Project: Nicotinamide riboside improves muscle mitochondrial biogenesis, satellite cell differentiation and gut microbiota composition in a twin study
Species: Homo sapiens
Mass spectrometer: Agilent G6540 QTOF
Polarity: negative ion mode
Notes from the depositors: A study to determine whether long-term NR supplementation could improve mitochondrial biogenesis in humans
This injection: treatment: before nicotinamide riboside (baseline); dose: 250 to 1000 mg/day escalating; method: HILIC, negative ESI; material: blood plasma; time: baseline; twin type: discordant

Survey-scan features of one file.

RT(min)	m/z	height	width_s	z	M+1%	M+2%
0.78	937.003	1.4e3	60	-	-	-
0.79	913.011	1.3e3	6	-	-	-
0.80	723.000	1.7e3	39	-	-	-
0.80	274.994	1.5e3	5	-	-	-
0.80	274.975	1.5e3	4	-	-	-
0.80	246.983	1.2e3	2	-	-	-
0.80	1017.007	1.2e3	74	-	-	-
0.80	1097.011	1.1e3	19	-	-	-
0.81	1125.009	1.1e3	44	-	-	-
0.82	272.997	1.7e3	13	-	-	-
0.82	945.004	1.6e3	46	-	-	-
0.82	894.998	1.4e3	31	-	-	-
0.82	212.996	1.1e3	10	-	-	-
0.83	817.001	1.6e3	98	-	-	-
0.83	258.983	1.6e3	12	-	-	-
0.83	929.006	1.2e3	9	-	-	-
0.84	1009.007	1.2e3	37	-	-	-
0.84	190.929	1.1e3	25	-	-	-
0.85	330.993	1.6e3	4	-	-	-
0.85	999.007	1.3e3	156	-	-	-
0.86	297.040	1.3e3	3	-	-	-
0.87	442.994	1.7e3	21	-	-	-
0.87	492.998	1.5e3	4	-	-	-
0.88	911.003	1.5e3	78	-	-	-
0.88	246.999	1.4e3	7	-	-	-
0.89	947.004	1.3e3	45	-	-	-
0.90	364.991	1.8e3	18	-	-	-
0.91	284.996	1.7e3	45	-	-	-
0.91	296.994	1.7e3	3	-	-	-
0.91	638.994	1.6e3	9	-	-	-
0.91	236.980	1.5e3	24	-	-	-
0.91	415.000	1.5e3	5	-	-	-
0.91	200.998	1.3e3	25	-	-	-
0.91	895.009	1.2e3	4	-	-	-
0.92	953.006	1.2e3	9	-	-	-
0.93	286.987	1.6e3	13	-	-	-
0.93	430.989	1.4e3	4	-	-	-
0.94	763.001	1.7e3	85	-	-	-
0.95	448.993	1.7e3	10	-	-	-
0.95	240.991	1.6e3	92	-	-	-
0.95	274.978	1.5e3	5	-	-	-
0.95	861.003	1.5e3	29	-	-	-
0.95	931.002	1.2e3	165	-	-	-
0.95	1021.008	1.1e3	23	-	-	-
0.95	94.995	1.1e3	6	-	-	-
0.97	662.999	1.7e3	44	-	-	-
0.97	977.006	1.3e3	62	-	-	-
0.98	298.995	1.7e3	8	-	-	-
0.98	983.002	1.6e3	26	-	-	-
0.98	524.992	1.5e3	9	-	-	-
0.98	834.994	1.4e3	4	-	-	-
1.00	278.989	1.5e3	6	-	-	-
1.00	1007.005	1.3e3	142	-	-	-
1.00	348.990	1.2e3	6	-	-	-
1.01	378.992	1.7e3	20	-	-	-
1.01	785.000	1.5e3	53	-	-	-
1.03	296.994	1.6e3	6	-	-	-
1.03	291.006	1.4e3	6	-	-	-
1.04	366.994	1.7e3	9	-	-	-
1.04	1033.007	1.2e3	41	-	-	-
1.04	223.000	1.1e3	10	-	-	-
1.04	206.990	1.1e3	22	-	-	-
1.04	1005.003	1.1e3	17	-	-	-
1.05	288.991	1.1e3	6	-	-	-
1.06	346.993	1.8e3	26	-	-	-
1.06	610.993	1.3e3	4	-	-	-
1.06	670.990	1.2e3	7	-	-	-
1.07	382.993	1.8e3	2	-	-	-
1.07	398.991	1.2e3	5	-	-	-
1.07	209.004	1.1e3	16	-	-	-
1.08	252.989	1.8e3	29	-	-	-
1.08	795.000	1.7e3	69	-	-	-
1.08	638.997	1.7e3	58	-	-	-
1.08	94.995	1.1e3	10	-	-	-
1.09	526.999	1.4e3	6	-	-	-
1.09	933.004	1.2e3	123	-	-	-
1.09	929.005	1.2e3	48	-	-	-
1.10	370.998	1.5e3	8	-	-	-
1.10	909.005	1.2e3	66	-	-	-
1.11	740.999	1.6e3	92	-	-	-
1.11	272.993	1.3e3	20	-	-	-
1.11	987.002	1.1e3	15	-	-	-
1.12	690.995	1.6e3	20	-	-	-
1.12	983.005	1.4e3	136	-	-	-
1.12	444.084	1.2e3	4	-	-	-
1.12	1043.005	1.0e3	56	-	-	-
1.13	867.002	1.3e3	30	-	-	-
1.13	216.992	1.2e3	14	-	-	-
1.13	283.003	1.2e3	7	-	-	-
1.13	1135.009	1.1e3	42	-	-	-
1.14	538.993	1.8e3	17	-	-	-
1.14	320.997	1.8e3	4	-	-	-
1.15	723.000	1.6e3	57	-	-	-
1.15	252.987	1.6e3	4	-	-	-
1.15	941.004	1.3e3	138	-	-	-
1.15	1003.003	1.1e3	19	-	-	-
1.16	544.989	1.7e3	4	-	-	-
1.16	283.264	1.6e3	39	-	-	-
1.17	524.991	1.5e3	6	-	-	-
1.17	286.978	1.4e3	7	-	-	-
1.17	236.996	1.3e3	18	-	-	-
1.18	634.997	1.6e3	20	-	-	-
1.18	578.992	1.5e3	6	-	-	-
1.18	839.000	1.3e3	26	-	-	-
1.19	328.990	1.3e3	7	-	-	-
1.19	224.996	1.2e3	15	-	-	-
1.20	316.994	1.5e3	6	-	-	-
1.20	200.997	1.2e3	6	-	-	-
1.20	281.004	1.1e3	12	-	-	-
1.21	628.999	1.7e3	61	-	-	-
1.21	779.006	1.4e3	10	-	-	-
1.21	915.005	1.3e3	72	-	-	-
1.21	248.995	1.2e3	13	-	-	-
1.22	426.986	1.7e3	6	-	-	-
1.22	398.999	1.3e3	7	-	-	-
1.22	330.986	1.3e3	3	-	-	-
1.22	901.002	1.3e3	36	-	-	-
1.22	310.992	1.1e3	17	-	-	-
1.23	414.999	1.7e3	4	-	-	-
1.23	288.993	1.6e3	31	-	-	-
1.23	320.993	1.6e3	7	-	-	-
1.23	1029.007	1.1e3	43	-	-	-
1.25	410.995	1.7e3	9	-	-	-
1.25	692.999	1.6e3	68	-	-	-
1.25	802.999	1.5e3	34	-	-	-
1.25	899.002	1.5e3	79	-	-	-
1.25	657.003	1.4e3	5	-	-	-
1.26	272.996	1.1e3	7	-	-	-
1.30	446.993	1.8e3	43	-	-	-
1.30	247.000	1.4e3	24	-	-	-
1.30	935.004	1.3e3	84	-	-	-
1.30	267.006	1.1e3	17	-	-	-
1.31	702.998	1.6e3	99	-	-	-
1.31	480.990	1.6e3	7	-	-	-
1.31	352.993	1.3e3	4	-	-	-
1.31	200.997	1.1e3	6	-	-	-
1.32	716.998	1.8e3	132	-	-	-
1.32	534.993	1.6e3	10	-	-	-
1.32	362.993	1.5e3	3	-	-	-
1.32	857.002	1.4e3	12	-	-	-
1.33	226.993	1.8e3	4	-	-	-
1.33	378.994	1.6e3	11	-	-	-
1.34	556.995	1.7e3	43	-	-	-
1.34	442.992	1.5e3	26	-	-	-
1.34	897.001	1.3e3	10	-	-	-
1.34	1009.003	1.1e3	27	-	-	-
1.35	322.989	1.7e3	7	-	-	-
1.35	871.003	1.4e3	48	-	-	-
1.36	226.988	1.7e3	4	-	-	-
1.37	238.995	1.4e3	216	-	-	-
1.37	953.004	1.2e3	147	-	-	-
1.37	962.999	1.2e3	15	-	-	-
1.38	733.000	1.8e3	141	-	-	-
1.38	706.998	1.6e3	106	-	-	-
1.38	781.003	1.6e3	31	-	-	-
1.38	841.004	1.4e3	32	-	-	-
1.39	336.992	1.7e3	3	-	-	-
1.39	839.002	1.4e3	24	-	-	-
1.39	789.001	1.4e3	74	-	-	-
1.39	252.992	1.2e3	6	-	-	-
1.39	330.990	1.2e3	10	-	-	-
1.39	216.992	1.1e3	50	-	-	-
1.40	378.996	1.8e3	9	-	-	-
1.40	342.991	1.7e3	6	-	-	-
1.40	480.996	1.7e3	39	-	-	-
1.40	380.993	1.7e3	16	-	-	-
1.40	878.997	1.2e3	7	-	-	-
1.40	1051.006	1.1e3	85	-	-	-
1.40	272.997	1.1e3	4	-	-	-
1.41	797.001	1.7e3	39	-	-	-
1.41	362.990	1.5e3	8	-	-	-
1.41	722.995	1.3e3	10	-	-	-
1.41	132.867	1.2e3	48	-	-	-
1.42	422.991	1.7e3	6	-	-	-
1.42	278.990	1.4e3	15	-	-	-
1.42	835.003	1.3e3	70	-	-	-
1.42	329.001	1.3e3	7	-	-	-
1.42	837.004	1.2e3	29	-	-	-
1.43	815.009	1.2e3	9	-	-	-
1.44	322.992	1.7e3	5	-	-	-
1.44	320.993	1.7e3	15	-	-	-
1.44	410.989	1.6e3	11	-	-	-
1.44	645.001	1.6e3	32	-	-	-
1.44	94.995	1.4e3	20	-	-	-
1.44	905.004	1.4e3	24	-	-	-
1.44	1015.003	1.1e3	48	-	-	-
1.45	864.999	1.5e3	18	-	-	-
1.45	248.993	1.3e3	5	-	-	-
1.45	212.996	1.3e3	27	-	-	-
1.45	1133.009	1.1e3	20	-	-	-
1.46	877.002	1.7e3	129	-	-	-
1.46	1025.012	1.1e3	8	-	-	-
1.46	1049.004	1.1e3	46	-	-	-
1.47	508.990	1.8e3	17	-	-	-
1.47	831.001	1.4e3	170	-	-	-
1.47	291.007	1.4e3	21	-	-	-
1.48	881.002	1.4e3	94	-	-	-
1.48	627.003	1.3e3	10	-	-	-
1.48	987.006	1.1e3	69	-	-	-
1.49	250.994	1.6e3	33	-	-	-
1.49	412.996	1.5e3	6	-	-	-
1.49	949.001	1.1e3	18	-	-	-
1.49	985.005	1.1e3	118	-	-	-
1.50	430.995	1.8e3	26	-	-	-
1.50	334.992	1.8e3	40	-	-	-
1.50	306.995	1.7e3	26	-	-	-
1.50	610.997	1.6e3	33	-	-	-
1.50	656.998	1.4e3	21	-	-	-
1.50	841.002	1.3e3	76	-	-	-
1.50	286.990	1.2e3	4	-	-	-
1.51	965.005	1.5e3	102	-	-	-
1.51	260.996	1.2e3	20	-	-	-
1.52	454.990	1.6e3	3	-	-	-
1.52	317.005	1.3e3	6	-	-	-
1.52	995.000	1.2e3	51	-	-	-
1.52	925.006	1.1e3	53	-	-	-
1.53	280.990	1.6e3	5	-	-	-
1.54	398.993	1.7e3	32	-	-	-
1.54	304.988	1.5e3	12	-	-	-
1.54	903.003	1.2e3	21	-	-	-
1.55	727.001	1.7e3	156	-	-	-
1.55	282.999	1.6e3	6	-	-	-
1.55	430.990	1.5e3	4	-	-	-
1.55	658.995	1.3e3	6	-	-	-
1.55	612.990	1.3e3	4	-	-	-
1.56	494.987	1.5e3	4	-	-	-
1.56	867.001	1.1e3	12	-	-	-
1.58	362.992	1.8e3	17	-	-	-
1.58	919.003	1.2e3	33	-	-	-
1.59	682.999	1.7e3	54	-	-	-
1.59	1027.005	1.1e3	21	-	-	-
1.60	404.995	1.8e3	16	-	-	-
1.60	569.000	1.6e3	10	-	-	-
1.61	576.995	1.7e3	92	-	-	-
1.61	546.993	1.5e3	4	-	-	-
1.61	1041.005	1.1e3	54	-	-	-
1.61	206.990	1.0e3	10	-	-	-
1.62	720.999	1.6e3	50	-	-	-
1.62	310.993	1.2e3	10	-	-	-
1.63	446.992	1.6e3	9	-	-	-
1.63	612.998	1.6e3	20	-	-	-
1.63	907.004	1.4e3	91	-	-	-
1.63	951.004	1.3e3	36	-	-	-
1.64	442.990	1.4e3	7	-	-	-
1.64	791.002	1.3e3	13	-	-	-
1.64	284.993	1.1e3	4	-	-	-
1.65	370.997	1.7e3	9	-	-	-
1.65	226.978	1.6e3	4	-	-	-
1.65	496.993	1.5e3	9	-	-	-
1.65	1061.004	1.1e3	25	-	-	-
1.66	454.990	1.8e3	4	-	-	-
1.66	252.990	1.2e3	20	-	-	-
1.66	328.992	1.2e3	7	-	-	-
1.67	658.998	1.5e3	24	-	-	-
1.67	366.991	1.4e3	4	-	-	-
1.67	971.005	1.2e3	30	-	-	-
1.68	320.994	1.6e3	8	-	-	-
1.69	460.993	1.8e3	32	-	-	-
1.69	394.987	1.6e3	9	-	-	-
1.69	298.995	1.4e3	6	-	-	-
1.69	248.996	1.1e3	5	-	-	-
1.70	330.993	1.3e3	7	-	-	-
1.70	917.009	1.2e3	9	-	-	-
1.70	945.001	1.2e3	83	-	-	-
1.71	332.997	1.8e3	17	-	-	-
1.71	284.995	1.7e3	23	-	-	-
1.71	380.993	1.4e3	6	-	-	-
1.71	742.998	1.4e3	16	-	-	-
1.71	895.001	1.3e3	72	-	-	-
1.71	852.995	1.2e3	9	-	-	-
1.71	869.002	1.2e3	67	-	-	-
1.72	304.990	1.6e3	7	-	-	-
1.72	291.006	1.3e3	2	-	-	-
1.72	608.999	1.2e3	5	-	-	-
1.72	200.997	1.2e3	17	-	-	-
1.73	646.995	1.6e3	7	-	-	-
1.73	360.990	1.5e3	24	-	-	-
1.74	566.990	1.8e3	4	-	-	-
1.74	779.000	1.6e3	199	-	-	-
1.74	208.985	1.5e3	17	-	-	-
1.74	697.005	1.5e3	5	-	-	-
1.74	442.991	1.5e3	24	-	-	-
1.74	893.004	1.4e3	91	-	-	-
1.74	913.006	1.3e3	27	-	-	-
1.74	859.003	1.3e3	51	-	-	-
1.74	247.000	1.3e3	16	-	-	-
1.74	1047.009	1.1e3	27	-	-	-
1.75	668.999	1.7e3	122	-	-	-
1.75	330.988	1.7e3	5	-	-	-
1.75	544.988	1.5e3	4	-	-	-
1.75	414.994	1.5e3	13	-	-	-
1.75	1011.004	1.2e3	33	-	-	-
1.76	442.996	1.7e3	9	-	-	-
1.76	306.998	1.7e3	10	-	-	-
1.76	709.001	1.7e3	18	-	-	-
1.77	993.005	1.3e3	83	-	-	-
1.78	250.994	1.7e3	18	-	-	-
1.78	765.001	1.6e3	61	-	-	-
1.78	897.002	1.4e3	25	-	-	-
1.78	222.999	1.2e3	19	-	-	-
1.79	288.996	1.5e3	9	-	-	-
1.79	610.997	1.2e3	9	-	-	-
1.79	190.994	1.1e3	20	-	-	-
1.80	404.999	1.8e3	4	-	-	-
1.80	660.998	1.6e3	39	-	-	-
1.80	291.007	1.2e3	4	-	-	-
1.82	246.983	1.2e3	6	-	-	-
1.82	997.006	1.2e3	79	-	-	-
1.82	979.004	1.1e3	37	-	-	-
1.83	825.001	1.6e3	95	-	-	-
1.83	286.988	1.5e3	11	-	-	-
1.83	656.997	1.4e3	45	-	-	-
1.83	821.003	1.2e3	33	-	-	-
1.83	272.990	1.1e3	8	-	-	-
1.84	496.995	1.8e3	53	-	-	-
1.84	644.997	1.8e3	35	-	-	-
1.84	920.998	1.1e3	3	-	-	-
1.85	520.992	1.7e3	42	-	-	-
1.85	462.996	1.5e3	6	-	-	-
1.85	752.996	1.4e3	19	-	-	-
1.85	1013.011	1.3e3	4	-	-	-
1.85	266.990	1.3e3	15	-	-	-
1.85	750.994	1.2e3	4	-	-	-
1.85	260.997	1.1e3	9	-	-	-
1.85	914.999	1.1e3	6	-	-	-
1.86	757.002	1.6e3	14	-	-	-
1.87	592.998	1.7e3	31	-	-	-
1.87	718.999	1.5e3	21	-	-	-
1.87	414.992	1.4e3	9	-	-	-
1.87	236.981	1.3e3	21	-	-	-
1.87	929.005	1.2e3	43	-	-	-
1.88	630.996	1.8e3	86	-	-	-
1.88	648.997	1.7e3	165	-	-	-
1.88	278.992	1.4e3	5	-	-	-
1.88	626.992	1.3e3	6	-	-	-
1.88	685.000	1.3e3	11	-	-	-
1.88	328.995	1.1e3	8	-	-	-
1.88	330.993	1.1e3	12	-	-	-
1.89	288.992	1.4e3	16	-	-	-
1.89	410.995	1.4e3	11	-	-	-
1.90	632.997	1.8e3	43	-	-	-
1.90	506.988	1.6e3	4	-	-	-
1.90	544.991	1.5e3	5	-	-	-
1.90	905.003	1.4e3	42	-	-	-
1.90	782.999	1.3e3	9	-	-	-
1.90	612.987	1.3e3	3	-	-	-
1.90	921.014	1.2e3	3	-	-	-
1.90	837.002	1.1e3	28	-	-	-
1.91	286.993	1.8e3	4	-	-	-
1.91	780.998	1.6e3	43	-	-	-
1.91	742.995	1.6e3	5	-	-	-
1.91	578.995	1.6e3	37	-	-	-
1.91	722.992	1.4e3	10	-	-	-
1.91	1045.013	1.1e3	5	-	-	-
1.92	526.993	1.8e3	75	-	-	-
1.92	476.992	1.7e3	22	-	-	-
1.92	718.992	1.6e3	3	-	-	-
1.92	829.001	1.4e3	65	-	-	-
1.92	252.991	1.3e3	18	-	-	-
1.92	860.993	1.1e3	5	-	-	-
1.92	963.007	1.1e3	31	-	-	-
1.93	404.999	1.6e3	5	-	-	-
1.93	259.000	1.5e3	12	-	-	-
1.93	771.001	1.5e3	40	-	-	-
1.93	328.990	1.2e3	5	-	-	-
1.94	226.995	1.6e3	7	-	-	-
1.94	394.988	1.6e3	13	-	-	-
1.94	380.992	1.6e3	31	-	-	-
1.94	180.989	1.4e3	16	-	-	-
1.95	330.987	1.4e3	7	-	-	-
1.95	917.002	1.1e3	15	-	-	-
1.95	909.008	1.1e3	6	-	-	-
1.95	1037.006	1.1e3	86	-	-	-
1.96	708.999	1.7e3	35	-	-	-
1.96	272.994	1.5e3	31	-	-	-
1.96	915.007	1.3e3	19	-	-	-
1.96	1043.005	1.1e3	26	-	-	-
1.96	919.004	1.1e3	26	-	-	-
1.97	442.986	1.3e3	9	-	-	-
1.97	897.005	1.3e3	28	-	-	-
1.98	590.990	1.8e3	11	-	-	-
1.98	354.990	1.8e3	18	-	-	-
1.98	230.988	1.7e3	61	-	-	-
1.99	522.991	1.7e3	5	-	-	-
1.99	392.991	1.6e3	9	-	-	-
1.99	290.989	1.6e3	9	-	-	-
1.99	673.001	1.3e3	12	-	-	-
1.99	291.007	1.2e3	11	-	-	-
1.99	1069.008	1.1e3	40	-	-	-
2.00	404.992	1.6e3	6	-	-	-
2.00	476.995	1.5e3	4	-	-	-
2.00	787.000	1.5e3	64	-	-	-
2.00	861.002	1.4e3	22	-	-	-
2.00	855.002	1.4e3	102	-	-	-
2.01	628.999	1.5e3	28	-	-	-
2.01	1013.006	1.3e3	22	-	-	-
2.01	282.994	1.1e3	20	-	-	-
2.02	780.999	1.4e3	12	-	-	-
2.02	844.993	1.2e3	5	-	-	-
2.03	751.000	1.5e3	124	-	-	-
